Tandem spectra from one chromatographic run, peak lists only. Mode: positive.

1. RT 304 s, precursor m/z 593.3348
mz_array = [107.0830,135.1144,166.0625,172.9991,183.0993,210.0987,223.1318,227.1250,237.1201,245.1339,252.1835,253.1346,257.1897,286.0673,339.1790,363.2083,386.1826,387.2408,430.2684,521.9699,522.3560,537.3583,541.3492,543.3585,547.4394,557.2788,573.3822,590.2896]
intensity_array = [423,375,361,368,402,409,451,999,389,687,354,395,381,458,451,381,465,465,416,354,423,368,395,361,347,444,472,368]

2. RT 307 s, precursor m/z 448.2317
mz_array = [99.0481,105.0684,107.0842,133.0659,134.0687,145.1208,147.0618,155.1032,166.0343,175.0757,193.1239,205.1604,213.1061,233.1542,238.8190,239.0894,279.1224,280.1262,297.1338,298.1340,299.1382,299.9673,311.2054,357.2432,369.1962,383.6514,431.2091,446.3327]
intensity_array = [133,194,102,662,88,89,100,92,91,89,85,99,85,80,97,99,95,97,999,266,92,91,89,110,83,102,113,89]

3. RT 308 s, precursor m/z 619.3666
mz_array = [109.0670,121.1039,138.0674,145.0849,195.0904,205.1233,227.1264,239.1509,251.1270,282.1369,335.2401,353.1183,373.2447,385.0076,391.1128,404.1103,441.2512,443.1842,461.2002,527.3065,554.7476,566.3446,567.3101,583.3226,601.3776,616.3397,616.4631,617.3640]
intensity_array = [691,925,666,691,629,740,604,617,925,765,666,691,654,765,691,814,839,641,728,814,814,814,715,691,802,864,999,888]

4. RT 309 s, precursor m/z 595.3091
mz_array = [101.0564,118.0885,125.0981,127.0737,149.1331,161.0995,182.1241,193.1239,209.0811,210.0871,220.1780,229.1344,243.1207,264.0542,303.1916,335.2145,393.2227,398.1816,408.2047,419.3125,453.2342,459.1915,483.3088,522.3059,527.3337,593.2781,593.3749,595.3050]
intensity_array = [244,169,169,169,221,205,185,189,254,221,215,185,189,172,192,166,166,179,221,241,166,189,195,185,176,176,211,999]

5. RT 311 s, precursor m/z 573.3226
mz_array = [125.0953,137.0554,172.1112,181.0980,191.1015,201.0382,217.0800,227.1277,246.0557,304.2865,333.1794,353.2004,375.2252,385.2197,391.9506,423.2787,441.2820,447.1562,461.2557,489.2489,503.2871,508.2003,526.2524,527.1467,537.0424,553.5167,570.3284,570.4442]
intensity_array = [485,500,485,447,440,403,395,380,410,395,388,410,395,798,380,477,395,589,559,395,418,418,552,477,626,597,999,574]

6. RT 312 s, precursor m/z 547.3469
mz_array = [85.0270,125.0956,171.0999,175.0208,187.1401,189.1099,209.1574,217.1401,220.1544,246.1398,285.2136,317.2027,337.2010,341.2339,359.2443,369.2326,371.2430,387.2361,388.2413,389.2413,405.2447,487.1228,511.3229,512.3347,526.7632,529.3356,545.3069,547.3464]
intensity_array = [174,412,376,199,188,573,180,246,183,196,180,263,257,191,545,219,332,999,371,199,180,185,299,196,235,584,183,263]

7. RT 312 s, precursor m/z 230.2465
mz_array = [122.0947,137.0973,139.0735,179.0918,188.1231,189.9571,199.1036,212.1552,212.2392,213.0074,213.1757,215.1627,230.2491]
intensity_array = [163,149,173,199,40,236,216,166,126,143,169,136,999]

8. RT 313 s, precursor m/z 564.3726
mz_array = [95.0879,99.0777,101.0584,125.0967,126.0966,137.0623,167.1119,179.0811,207.1039,209.1459,217.1414,223.1466,229.1434,233.1662,260.2144,299.0107,330.1418,359.2372,371.1466,378.2270,388.2460,405.2339,435.2267,460.1376,470.1012,525.3041,554.2558,562.3683]
intensity_array = [500,424,417,431,383,479,397,431,417,356,999,410,554,472,493,438,452,684,370,363,410,356,376,404,356,452,410,520]

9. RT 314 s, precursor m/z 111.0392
mz_array = [79.0164,87.0025,99.0069]
intensity_array = [859,999,749]

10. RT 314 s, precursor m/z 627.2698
mz_array = [109.0649,121.1016,151.0425,151.1133,153.0894,179.0678,191.0107,213.1089,242.1947,245.0706,246.0805,254.2522,280.1135,291.2549,309.1557,321.1841,339.1788,344.9069,357.1716,421.1992,462.7852,478.1871,525.2585,570.2017,591.3633,624.3566,625.3082,627.2687]
intensity_array = [421,428,392,421,414,535,492,385,435,421,571,457,414,485,385,478,428,464,478,385,478,392,435,464,614,571,720,999]

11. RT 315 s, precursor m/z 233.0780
mz_array = [121.1082,192.0122,215.1424,217.1078,229.9417,233.0787]
intensity_array = [176,495,504,395,151,999]

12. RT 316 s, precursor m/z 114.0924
mz_array = [82.5361,114.0915]
intensity_array = [153,999]

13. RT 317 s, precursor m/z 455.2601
mz_array = [86.0604,111.0798,115.0430,126.1053,141.0570,157.0878,163.0788,164.0831,166.8089,192.1473,198.1064,220.0927,221.1143,222.0257,237.1539,295.1528,327.1365,334.1819,379.2874,393.2625,406.1632,421.2772,435.1483,435.2478,439.2634,453.1884,453.2261,455.2610]
intensity_array = [397,492,478,419,426,338,353,353,411,389,330,338,353,455,316,463,330,433,353,330,360,382,389,338,345,411,323,999]

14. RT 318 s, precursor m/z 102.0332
mz_array = [79.0164,97.4579,97.5285]
intensity_array = [999,248,440]

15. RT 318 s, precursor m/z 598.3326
mz_array = [97.1049,144.1168,196.0690,209.1604,211.0912,227.1389,235.0461,246.1711,255.1248,263.1764,293.0663,317.7094,351.1971,388.2442,395.2043,397.2165,407.2134,407.2455,409.2237,410.2157,437.2156,444.2898,447.2320,454.1872,519.2485,537.3143,595.3305,598.3264]
intensity_array = [113,109,96,98,98,141,102,111,118,94,98,133,115,117,115,96,105,113,366,185,235,107,98,124,129,115,144,999]

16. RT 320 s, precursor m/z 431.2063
mz_array = [99.0401,105.0663,119.0847,133.0656,134.0673,135.0855,137.0903,137.1252,147.0695,151.0792,151.1109,161.1030,173.0775,177.1603,199.1457,232.2141,263.1247,273.1800,275.1517,279.1216,280.1335,287.2082,297.1302,297.1684,325.2227,381.2603,415.2093,419.7075]
intensity_array = [227,227,907,999,358,388,310,240,297,253,279,393,297,262,231,305,349,231,240,436,236,236,624,231,297,240,737,297]

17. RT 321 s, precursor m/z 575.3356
mz_array = [111.0818,145.1088,189.1142,193.1266,208.1008,213.1264,227.1364,231.1218,277.1900,285.1514,333.2012,363.1628,365.1355,367.2354,397.2263,399.2336,411.2227,411.6581,417.2501,448.1235,455.2638,499.2191,521.2979,528.3066,533.3248,537.3354,541.0070,562.5095]
intensity_array = [599,849,629,619,569,549,889,599,569,749,549,569,559,709,559,979,559,689,549,619,579,639,579,569,559,999,569,609]

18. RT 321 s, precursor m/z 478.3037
mz_array = [97.0618,105.0378,121.0994,125.0915,129.0873,147.1008,165.0521,187.1129,190.1106,227.1265,229.1375,231.1410,245.1364,261.9200,273.1709,303.1466,313.1266,350.1956,351.2231,362.2163,365.1393,379.0897,397.2302,411.3235,417.2675,440.2761,462.3279,463.3073]
intensity_array = [446,459,391,439,371,364,742,398,364,999,405,391,952,364,425,385,344,344,371,351,344,391,419,412,405,391,419,344]

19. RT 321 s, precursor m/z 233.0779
mz_array = [85.0601,149.0105,169.1198,178.0504,180.9964,186.1190,191.1042,199.1092,217.1092,217.1883,218.1092,231.0070,233.0807]
intensity_array = [97,298,272,415,422,136,260,337,285,532,266,156,999]

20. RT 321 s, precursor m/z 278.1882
mz_array = [91.0644,95.0918,105.0724,111.0797,119.0908,129.0669,157.1001,179.0812,185.1412,187.1292,191.0904,195.1348,203.1266,217.1268,218.1078,220.0542,224.9141,233.1420,246.0868,262.0681,278.1867]
intensity_array = [503,463,366,398,487,422,528,309,49,398,430,284,333,366,390,333,349,366,260,463,999]

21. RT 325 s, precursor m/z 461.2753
mz_array = [83.0461,93.0672,109.0990,123.1161,135.0774,147.1201,153.0944,157.8610,160.9885,169.0888,210.1217,213.0480,217.1353,229.1013,243.1486,263.2537,264.2662,274.1732,289.2670,322.3324,336.7195,396.2984,397.2233,397.3293,426.3254,443.2634,445.2539,459.2128]
intensity_array = [535,482,571,518,616,606,589,544,455,490,678,473,526,553,580,526,999,571,500,535,580,490,696,455,526,642,687,518]

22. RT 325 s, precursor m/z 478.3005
mz_array = [107.0810,123.0808,125.0470,125.0982,132.0699,139.0759,140.0647,171.1085,174.0781,186.1326,189.1104,195.1015,217.1385,226.8951,227.1310,235.0887,241.1456,242.0432,245.1335,273.1680,277.1768,303.1917,309.2131,333.6658,395.2556,439.2798,442.2932,469.2009]
intensity_array = [446,392,562,589,696,500,464,598,589,544,999,482,384,580,401,455,526,410,963,535,455,518,455,437,384,482,384,437]

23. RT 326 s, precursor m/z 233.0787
mz_array = [150.1253,160.1170,203.1266,205.1062,216.1291,217.1036,233.0807]
intensity_array = [264,361,347,97,284,153,999]

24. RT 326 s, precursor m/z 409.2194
mz_array = [157.0179,179.1078,191.0245,197.1366,205.0834,207.0668,207.1372,211.1662,227.1227,239.1294,279.1761,288.1152,319.1957,331.2083,335.1854,341.1515,352.2521,355.2657,373.2863,373.2975,374.2861,379.7054,389.2592,391.2306,393.2465,395.2422,406.2591,409.2149]
intensity_array = [343,242,262,318,272,262,293,227,227,212,262,257,217,227,293,242,232,278,288,242,242,227,368,282,242,353,242,999]

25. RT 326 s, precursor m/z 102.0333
mz_array = [79.0182,88.0214,90.5254,97.0285,99.5314]
intensity_array = [274,370,355,142,999]

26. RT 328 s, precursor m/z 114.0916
mz_array = [87.0462,114.0920]
intensity_array = [89,999]

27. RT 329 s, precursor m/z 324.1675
mz_array = [97.9904,107.0563,113.9602,119.0865,137.1369,152.0802,165.0853,170.0699,173.0382,176.0823,191.1097,192.1113,194.0643,201.1651,202.0994,203.1039,209.1086,215.1219,251.1049,253.9449,259.1637,265.1504,279.1894,289.2095,291.1329,303.1293,313.6580,324.1685]
intensity_array = [419,475,363,532,572,475,427,459,475,371,556,459,491,411,387,395,427,483,451,427,395,636,371,443,459,419,524,999]

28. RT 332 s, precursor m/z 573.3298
mz_array = [109.1065,133.1019,171.1007,173.0226,183.1342,187.0722,190.1161,197.0612,203.1295,211.1055,213.1090,243.1362,249.1148,249.1839,252.1298,265.1537,279.2027,291.1126,311.1528,356.1994,383.2581,397.2196,537.3121,542.3303,553.2829,555.2908,557.3355,571.2896]
intensity_array = [482,315,999,345,428,327,309,369,369,309,321,327,416,369,321,315,380,380,321,339,399,565,518,380,351,315,809,351]

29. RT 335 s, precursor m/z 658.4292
mz_array = [105.0358,155.1083,225.2150,248.1214,262.1327,278.2809,281.2779,306.2736,308.2960,309.2979,315.1106,326.3040,327.3073,330.3012,340.1135,341.1849,341.3538,342.2800,344.3164,345.3191,346.3179,365.1624,411.1949,501.1803,606.3658,608.5314,637.5226,656.3876]
intensity_array = [146,161,133,135,152,320,159,231,645,372,131,457,294,131,157,135,129,127,999,296,140,131,142,142,140,142,226,131]

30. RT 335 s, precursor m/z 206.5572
mz_array = [105.0354,106.0382,160.9887,161.9967,179.0042,179.9497,195.0156,195.0505,195.8020,197.0160,197.0502,198.2464,199.0169,204.0532]
intensity_array = [999,250,189,339,335,193,273,386,57,283,292,118,250,490]

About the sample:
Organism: Homo sapiens
Acquired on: maXis
Method: C18 reverse phase, ESI positive, maXis
Clinical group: psoriasis
Material: skin swab
Extract: ethanol-water (1:1)
Title: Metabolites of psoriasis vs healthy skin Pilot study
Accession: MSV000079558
